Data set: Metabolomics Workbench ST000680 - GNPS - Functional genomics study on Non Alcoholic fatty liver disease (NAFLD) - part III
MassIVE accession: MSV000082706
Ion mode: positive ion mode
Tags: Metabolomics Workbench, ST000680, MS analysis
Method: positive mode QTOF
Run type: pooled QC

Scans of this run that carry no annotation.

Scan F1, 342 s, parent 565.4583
strong (>30%): 489.3908 548.3898 565.4617
medium (5-30%): 59.0631 120.9941 289.1787 429.3674 489.4086 505.4107
weak (<5%): 429.3585 548.4263

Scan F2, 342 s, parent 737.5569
strong (>30%): 737.5613
medium (5-30%): 554.4943 678.4858
weak (<5%): 59.0631 184.0759 596.4760 678.5157 735.2157

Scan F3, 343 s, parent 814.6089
strong (>30%): 756.5556 814.6046
medium (5-30%): 184.0725

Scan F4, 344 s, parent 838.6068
strong (>30%): 780.5556
medium (5-30%): 184.0730 838.6097

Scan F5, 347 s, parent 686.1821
strong (>30%): 355.0694 371.1015 686.1845
medium (5-30%): 223.0634 267.0002 281.0474 297.0810 429.0905 445.1141
weak (<5%): 73.0450 184.0730 207.0291 341.0136 373.0810 391.2686 669.1476 669.1741

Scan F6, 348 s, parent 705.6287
strong (>30%): 184.0728 185.0759
medium (5-30%): 186.0772 687.5729
weak (<5%): 124.9993 703.3326

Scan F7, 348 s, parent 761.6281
strong (>30%): 703.5772
medium (5-30%): 184.0726 761.6260

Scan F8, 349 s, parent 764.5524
strong (>30%): 706.5801 764.5625
medium (5-30%): 184.0727 623.5045 705.5793 706.5365 725.5673
weak (<5%): 185.0775 186.0776 543.4987 579.5483 666.4772 667.4819 703.5805 704.5616 704.5898 705.0118 726.5544 726.5883 729.5229 734.5467 744.4723

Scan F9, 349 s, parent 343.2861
strong (>30%): 184.0708 264.2656 343.2836
medium (5-30%): 86.0974 236.2363 236.2489 302.1512
weak (<5%): 256.2690

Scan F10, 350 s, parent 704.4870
strong (>30%): 184.0733 185.0759
medium (5-30%): 125.0000 686.5710 702.3282

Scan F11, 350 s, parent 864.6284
strong (>30%): 806.5726 864.6304
medium (5-30%): 184.0730 521.5165 522.5169 846.6208
weak (<5%): 520.5109

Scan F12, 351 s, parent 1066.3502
strong (>30%): 703.5759 704.5891 725.5522 726.5637 1066.3375
medium (5-30%): 184.0748 666.4850
weak (<5%): 726.6117

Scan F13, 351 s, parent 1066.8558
strong (>30%): 703.5762 704.5839 725.5415 726.5573 1066.8506
medium (5-30%): 184.0707 542.4847 543.5043 703.5493 705.5941 725.5790 726.5858 727.5640 782.5753
weak (<5%): 666.5032 704.6254 705.5635

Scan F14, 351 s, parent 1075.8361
strong (>30%): 703.5734 724.5475 782.5926 1039.7996
medium (5-30%): 782.5605 804.5497

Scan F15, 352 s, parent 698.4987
strong (>30%): 413.3254 547.4055 681.4565 681.4949 698.5031
medium (5-30%): 119.0854 267.2623 395.3335 518.4883 529.3893
weak (<5%): 264.2676 267.2756

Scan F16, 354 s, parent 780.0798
strong (>30%): 184.0732
medium (5-30%): 596.4804 720.4815
weak (<5%): 478.3193 595.4787

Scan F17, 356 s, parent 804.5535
strong (>30%): 804.5567
medium (5-30%): 621.4899 745.4824
weak (<5%): 146.9816 184.0735 599.5087 746.5620 801.9928

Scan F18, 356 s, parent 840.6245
strong (>30%): 782.5740
medium (5-30%): 184.0729 840.6248

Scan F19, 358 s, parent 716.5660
strong (>30%): 716.5610
medium (5-30%): 184.0726 518.4940 536.5013 698.5591
weak (<5%): 237.0786 264.2690 266.9966 281.0521 297.0834 341.0181 355.0680 371.1046 429.0931 445.1240 506.4918 554.5045 575.4933 667.1890 681.1944

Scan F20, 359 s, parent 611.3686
strong (>30%): 499.2416 611.3717
medium (5-30%): 387.1172 443.1711 443.1978 555.2984 555.3255
weak (<5%): 387.1424

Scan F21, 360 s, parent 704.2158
strong (>30%): 184.0730
medium (5-30%): 185.0761 704.2103
weak (<5%): 124.9998 355.0671 371.1021

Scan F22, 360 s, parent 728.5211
strong (>30%): 669.5005 728.5114
medium (5-30%): 146.9802 184.0723 523.4796 545.4382 545.4630 545.5084 545.5336 668.4950
weak (<5%): 544.5203 587.5155 668.5224

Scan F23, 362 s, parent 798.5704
strong (>30%): 184.0742 391.2870 599.5007 740.5657
medium (5-30%): 149.0246 615.4833 738.5348 738.5670 739.4807 739.5035 739.5266 740.5084 740.5920 754.5095 780.5665 781.5646
weak (<5%): 104.1067 167.0307 186.0815 219.1725 599.5337

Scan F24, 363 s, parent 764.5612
strong (>30%): 764.5591
medium (5-30%): 184.0726 623.5048
weak (<5%): 339.2902 706.5637

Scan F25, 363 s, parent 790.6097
strong (>30%): 732.5544
medium (5-30%): 184.0729 369.3533 649.5187
weak (<5%): 404.3873

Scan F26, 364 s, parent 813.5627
strong (>30%): 628.5431 813.5730
medium (5-30%): 627.5447
weak (<5%): 184.0743 185.0768 186.0760 341.3029 342.3178 623.5001 624.5085 630.5167 754.5142 795.6053 796.5847 807.5585 807.5745 807.5917

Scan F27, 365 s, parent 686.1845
strong (>30%): 281.0524 355.0710 371.1034 686.1867
medium (5-30%): 207.0317 223.0638 266.9966 297.0834 373.0835 429.0897
weak (<5%): 341.0174 447.1025 669.1607

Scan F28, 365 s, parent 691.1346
strong (>30%): 357.0755 358.0651 413.2729
medium (5-30%): 224.0680 225.0758 281.0560 282.0543 283.0594 284.0537 300.0782 301.1384 356.0571 357.0599 359.0604 360.0579 371.0964 373.0962 374.0947 374.1086 431.0863 433.1049 674.1530

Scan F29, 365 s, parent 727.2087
strong (>30%): 59.0645 544.5032 668.4774 727.2137
medium (5-30%): 668.4947 668.5243

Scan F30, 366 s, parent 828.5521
strong (>30%): 828.5568
medium (5-30%): 645.4885 769.4832
weak (<5%): 623.5092 770.5768 825.9127

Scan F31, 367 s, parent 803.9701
strong (>30%): 184.0735 621.4846 745.4754 782.5713 783.5738 784.5747
medium (5-30%): 185.0768 758.5726
weak (<5%): 124.9999 599.5006 603.5319 801.0242

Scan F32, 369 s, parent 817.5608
strong (>30%): 759.5743
medium (5-30%): 184.0731 758.5702

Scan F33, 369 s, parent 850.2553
strong (>30%): 355.0708 371.1024 850.2531
medium (5-30%): 266.9989 281.0507 297.0811 341.0186 429.0899 445.1211 503.1082 815.2147
weak (<5%): 221.0833 223.0629 415.0374 519.1406 577.1282

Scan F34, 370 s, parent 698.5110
strong (>30%): 681.4770 698.5079
medium (5-30%): 119.0849
weak (<5%): 337.2890 413.3196

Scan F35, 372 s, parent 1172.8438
strong (>30%): 758.5772 780.5530 782.5578 782.5964 804.5545 805.5576 1172.8551
medium (5-30%): 184.0723 745.4360 759.5701 759.5827 759.6109 781.5562 783.5292 783.5706 783.6144
weak (<5%): 621.4843 759.5332

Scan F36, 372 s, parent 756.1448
strong (>30%): 184.0741
medium (5-30%): 86.0981 185.0777

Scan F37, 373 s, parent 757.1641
strong (>30%): 184.0740
weak (<5%): 124.9997 185.0760

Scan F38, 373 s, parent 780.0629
strong (>30%): 184.0735 597.4874 721.4796 758.5706 759.5739 760.5814
medium (5-30%): 146.9832 575.5054 760.5489 760.6263 780.0580

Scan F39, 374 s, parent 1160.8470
strong (>30%): 758.5721 759.5744 780.5524 781.5563 782.5635 804.5514 1160.8406
medium (5-30%): 184.0743 597.4835 721.4583 721.4905 783.5752 805.5577
weak (<5%): 598.4863 622.4769 722.5058 745.4753 805.5182

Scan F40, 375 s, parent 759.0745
strong (>30%): 184.0730
medium (5-30%): 125.0001 185.0755
weak (<5%): 86.0976 756.1480

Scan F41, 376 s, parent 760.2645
strong (>30%): 184.0734
medium (5-30%): 185.0763 186.0777
weak (<5%): 124.9998

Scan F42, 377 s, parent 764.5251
strong (>30%): 579.5361 623.5052 764.5339

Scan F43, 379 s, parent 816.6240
strong (>30%): 758.5694
medium (5-30%): 184.0726

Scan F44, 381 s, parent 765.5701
strong (>30%): 580.5378
medium (5-30%): 579.5366 624.5057

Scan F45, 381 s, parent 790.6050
strong (>30%): 184.0730 649.5190
medium (5-30%): 550.3292
weak (<5%): 788.0460

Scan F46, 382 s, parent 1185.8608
strong (>30%): 784.5814 806.5675 807.5772
medium (5-30%): 184.0688 597.4736 747.5048 758.5529 758.5645 780.5334 780.5482 780.5707 781.5555 782.5534 785.5887 785.6161 804.5340 807.5507 807.6253 808.5673 808.5905
weak (<5%): 805.5592 809.5942

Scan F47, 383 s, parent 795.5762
strong (>30%): 784.5935
medium (5-30%): 184.0745 623.5029 747.4997
weak (<5%): 785.5999 786.6082

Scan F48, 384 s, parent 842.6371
strong (>30%): 784.5870
medium (5-30%): 184.0732 842.6383

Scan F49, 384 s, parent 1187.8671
strong (>30%): 784.5915 785.5877 806.5668 807.5761 1187.8660
medium (5-30%): 184.0723 747.5059
weak (<5%): 623.5073 772.5853 773.5829 808.5709

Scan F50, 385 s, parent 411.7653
strong (>30%): 319.1910 345.2016 345.2169 411.7679
medium (5-30%): 184.0753 295.1984 321.2078
weak (<5%): 86.1007

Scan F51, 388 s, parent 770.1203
strong (>30%): 184.0724 580.5408
medium (5-30%): 185.0748 186.0783 579.5297 581.5461 752.5379 753.5970 754.5858
weak (<5%): 125.0017 581.5215 623.5013 733.6017 734.5886 752.5808 755.6122 766.6061 768.5733

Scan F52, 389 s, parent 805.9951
strong (>30%): 184.0717 784.5817 785.6002
medium (5-30%): 623.5072 747.4873 786.5851 786.6124 804.0415
weak (<5%): 185.0755 718.5612 786.5521

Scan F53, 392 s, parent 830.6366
strong (>30%): 772.5849
medium (5-30%): 184.0733 647.5074 771.4933

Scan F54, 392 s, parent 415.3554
strong (>30%): 151.0764 415.3576
medium (5-30%): 119.0872 177.0923 398.3824
weak (<5%): 123.0769 165.0904 191.0997 191.1129

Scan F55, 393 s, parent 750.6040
strong (>30%): 364.2588 365.2622 385.2721 386.2764 387.2796 609.5179
medium (5-30%): 184.0707 363.2931 366.2676 509.2771 510.2856 732.5190 732.5403
weak (<5%): 266.2836 279.2704 508.2782 608.5078 748.1200

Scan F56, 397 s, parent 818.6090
strong (>30%): 760.5861 818.6104
medium (5-30%): 184.0727

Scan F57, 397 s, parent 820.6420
strong (>30%): 184.0723 762.5900
medium (5-30%): 185.0763 761.5921

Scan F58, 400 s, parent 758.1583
strong (>30%): 184.0730
weak (<5%): 185.0758

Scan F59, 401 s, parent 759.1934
strong (>30%): 184.0732
medium (5-30%): 185.0762

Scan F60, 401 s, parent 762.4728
strong (>30%): 184.0733 185.0764
medium (5-30%): 186.0779 760.1580
weak (<5%): 124.9996

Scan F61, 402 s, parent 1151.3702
strong (>30%): 760.5912 782.5684 1151.3567
medium (5-30%): 504.3330 599.4913 723.4808 760.5612 761.5856 782.6058
weak (<5%): 184.0766 447.1359 724.4919 783.5576

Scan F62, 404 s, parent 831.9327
strong (>30%): 184.0732 649.5192 773.5023 773.6004 810.5947 811.6121
medium (5-30%): 185.0755 186.0820 648.5751 772.5121 772.5432 772.5941 773.5516 773.5771 786.5918 786.6207 810.6276 811.6660 812.5825 812.6125
weak (<5%): 787.5988 829.0424

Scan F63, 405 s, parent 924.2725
strong (>30%): 355.0708 371.1016 429.0892 924.2716
medium (5-30%): 266.9991 281.0515 341.0185 445.1210 503.1074 519.1389 889.2336
weak (<5%): 207.0314 221.0839 223.0628 297.0827 415.0362 577.1278 651.1463
